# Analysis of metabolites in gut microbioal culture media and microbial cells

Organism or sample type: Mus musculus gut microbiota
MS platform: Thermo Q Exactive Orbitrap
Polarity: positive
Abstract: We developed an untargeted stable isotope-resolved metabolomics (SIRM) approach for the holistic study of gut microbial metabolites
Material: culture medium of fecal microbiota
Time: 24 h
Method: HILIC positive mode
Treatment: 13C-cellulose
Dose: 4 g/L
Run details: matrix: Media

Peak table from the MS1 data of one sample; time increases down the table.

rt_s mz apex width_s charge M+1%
586 273.0899 9.3e5 11 - -
586 103.0669 8.8e5 7 - -
588 118.0945 2.1e6 20 - -
588 271.1283 1.9e6 14 - -
588 141.0658 1.1e6 23 - -
588 442.1243 1.1e6 11 - -
588 102.0802 6.8e5 7 - -
589 86.0970 2.1e6 96 - -
589 117.9593 1.2e6 16 - -
589 120.0809 6.9e5 119 - -
589 258.1808 5.2e5 19 - -
590 508.2427 3.6e6 11 1 28
590 210.0428 1.8e6 11 - -
590 242.1859 1.6e6 37 - -
590 243.1085 7.7e5 16 - -
592 320.1445 4.1e6 13 - -
592 526.1336 3.8e6 11 1 30
592 288.1660 5.0e5 17 - -
592 141.1022 4.8e5 13 - -
593 134.0811 4.9e6 6 - -
593 148.0336 5.5e5 13 - -
593 517.2718 5.1e5 11 - -
595 132.1019 5.6e6 157 - -
595 150.0760 6.5e5 13 - -
596 373.1709 1.4e6 16 1 16
596 373.1822 1.2e6 14 1 18
596 195.0424 9.0e5 13 - -
596 318.1290 8.6e5 19 - -
596 255.1334 8.2e5 11 - -
598 578.7943 1.5e6 21 2 81
598 364.1100 1.1e6 10 - -
598 88.0762 9.5e5 16 - -
598 124.0871 7.2e5 16 - -
598 371.0934 6.7e5 10 - -
598 441.1906 5.9e5 9 2 46
598 332.1557 5.9e5 13 - -
599 254.0147 2.1e6 10 - -
599 132.1383 1.3e6 27 - -
599 420.2265 8.7e5 11 1 19
599 164.0916 7.6e5 10 - -
599 139.1229 7.1e5 33 - -
599 180.1494 6.3e5 17 - -
599 230.0955 5.8e5 13 - -
599 307.1500 4.9e5 16 - -
600 298.0408 4.3e6 13 1 9
600 269.0255 1.5e6 11 - -
600 301.0508 1.5e6 11 - -
600 172.0715 1.3e6 11 - -
600 272.1712 9.2e5 31 1 19
600 230.0149 8.2e5 13 - -
600 236.0042 7.4e5 11 - -
600 500.1834 6.8e5 10 1 27
600 492.2106 6.4e5 16 1 18
600 210.6172 6.4e5 10 2 32
602 144.1236 1.2e6 26 - -
602 113.0713 7.1e5 10 - -
602 257.1239 5.1e5 10 - -
603 158.1651 6.5e5 46 - -
603 468.2222 5.8e5 20 - -
603 276.1185 4.9e5 13 - -
605 90.0555 7.3e5 43 - -
606 212.0664 6.2e5 13 - -
608 233.6109 2.3e6 20 - -
608 466.2144 1.9e6 20 - -
608 168.0290 1.2e6 21 1 9
608 259.0921 9.5e5 11 - -
608 234.6143 7.2e5 17 - -
609 343.1718 3.9e6 11 1 14
609 102.1281 2.4e6 46 - -
609 277.0485 1.2e6 10 - -
609 241.0307 9.0e5 13 - -
609 494.1614 7.3e5 11 1 21
610 220.0271 2.6e6 11 1 8
610 259.1396 9.3e5 14 - -
610 244.1652 9.0e5 26 - -
612 233.1129 2.0e6 11 - -
612 202.0166 1.4e6 11 - -
612 214.1182 7.7e5 11 1 11
612 371.0934 6.6e5 11 - -
612 236.1229 6.1e5 10 1 26
613 345.1762 3.8e6 13 1 16
613 235.1197 6.8e5 11 - -
615 216.0976 1.6e6 11 1 9
615 279.1004 8.2e5 11 - -
616 214.1069 1.3e6 11 - -
616 145.1334 6.5e5 24 - -
618 234.0427 4.7e6 13 1 8
618 163.1624 3.6e6 24 1 4
618 142.1226 3.4e6 21 1 9
618 242.1243 1.9e6 13 1 10
618 212.1178 1.4e6 50 1 18
618 245.0765 1.2e6 13 1 13
618 292.1319 1.1e6 26 1 16
618 128.0707 8.7e5 79 - -
622 146.1650 3.1e6 107 - -
622 116.0708 1.7e6 20 1 7
622 106.0866 1.5e6 17 - -
622 300.1946 8.9e5 40 - -
622 262.1029 6.8e5 13 - -
622 244.1289 6.5e5 13 - -
622 167.1178 6.2e5 44 - -
623 215.0659 1.1e6 10 - -
623 151.0753 9.1e5 24 1 13
623 395.1111 8.9e5 10 1 17
623 117.0548 6.3e5 11 - -
623 93.1212 5.2e5 46 - -
623 248.6108 4.9e5 10 - -
625 160.0062 2.4e6 13 1 7
625 169.9905 2.0e6 43 1 7
626 190.0166 5.5e6 11 1 6
626 137.1073 2.8e6 27 - -
626 176.0010 2.7e6 13 1 5
626 172.0061 2.7e6 11 1 6
626 284.9993 1.4e6 9 - -
626 205.1181 1.1e6 13 1 15
626 261.1552 9.8e5 13 - -
626 76.0949 8.9e5 46 - -
626 189.0088 8.2e5 14 - -
626 258.1444 7.9e5 11 - -
626 550.1801 6.8e5 11 1 24
626 272.9992 6.6e5 10 - -
626 232.1288 6.1e5 17 - -
626 239.1022 6.1e5 11 - -
626 134.0270 5.5e5 13 - -
626 114.0011 5.4e5 11 - -
626 257.0045 4.9e5 9 - -
628 162.0218 1.0e6 14 - -
630 180.0865 3.1e6 16 1 7
630 449.1691 6.3e5 11 1 18
630 260.1348 5.7e5 14 - -
632 390.1974 2.7e6 10 1 15
632 218.1496 2.7e6 10 1 10
632 118.1228 9.7e5 36 - -
632 177.1021 5.5e5 24 - -
632 233.1492 5.4e5 11 - -
632 504.2401 4.8e5 13 1 20
633 582.2159 1.1e6 13 1 30
633 191.1024 7.3e5 26 - -
635 244.1401 3.8e6 13 1 10
635 435.1536 3.1e6 11 1 16
635 163.0534 5.2e5 97 - -
638 233.0588 1.0e6 40 1 11
638 149.1073 9.6e5 39 1 11
638 266.0688 6.2e5 11 - -
638 285.0922 5.3e5 7 - -
638 248.1601 5.1e5 16 - -
638 278.0689 5.0e5 7 1 16
638 264.0533 4.9e5 17 - -
639 281.0256 3.4e6 11 1 7
639 145.0191 1.4e6 14 - -
639 345.1333 6.1e5 16 - -
639 173.9855 5.8e5 10 - -
639 331.0952 4.9e5 13 - -
640 282.0637 4.0e6 10 1 11
640 349.1057 2.9e6 11 1 17
640 315.9972 8.0e5 10 - -
640 372.1871 8.0e5 17 - -
640 213.0504 6.3e5 11 - -
642 242.0768 1.4e6 11 1 17
642 309.0745 1.2e6 13 1 11
642 98.9846 1.1e6 11 - -
642 272.1349 6.7e5 11 - -
643 247.0380 1.1e6 10 - -
643 223.1148 7.9e5 19 - -
645 207.1107 1.1e6 13 2 22
645 319.0953 8.4e5 14 1 15
645 509.1902 8.2e5 7 - -
645 245.0587 7.6e5 10 - -
645 118.1227 6.6e5 10 - -
645 413.2134 5.2e5 13 1 23
646 208.0273 3.1e6 10 1 7
646 315.1657 1.4e6 16 1 12
646 310.1127 1.1e6 10 1 14
646 445.2220 8.0e5 21 1 27
646 439.9986 6.9e5 23 1 15
646 338.0758 6.4e5 10 - -
646 413.0498 5.6e5 13 - -
646 312.1297 5.2e5 10 - -
649 301.1501 1.0e6 11 1 12
649 427.9445 7.9e5 11 1 11
649 184.0273 4.9e5 10 - -
651 371.1442 3.4e6 11 1 17
651 431.0062 2.2e6 11 1 16
651 241.1292 6.8e5 11 - -
651 348.1395 5.2e5 13 - -
653 422.1219 1.8e6 10 1 18
653 328.0514 7.1e5 13 - -
655 201.9837 3.2e6 11 1 4
655 374.1188 2.1e6 11 1 16
655 241.1543 6.4e5 32 - -
655 258.1445 5.5e5 10 - -
655 358.0618 5.5e5 11 - -
655 393.9568 5.3e5 24 - -
656 345.1763 2.3e6 13 1 14
656 284.0252 1.7e6 13 1 8
658 343.1718 4.3e6 13 1 14
658 362.1549 5.3e5 11 - -
659 89.0425 4.4e6 7 - -
659 118.1228 5.7e5 21 - -
661 145.1334 2.8e6 6 - -
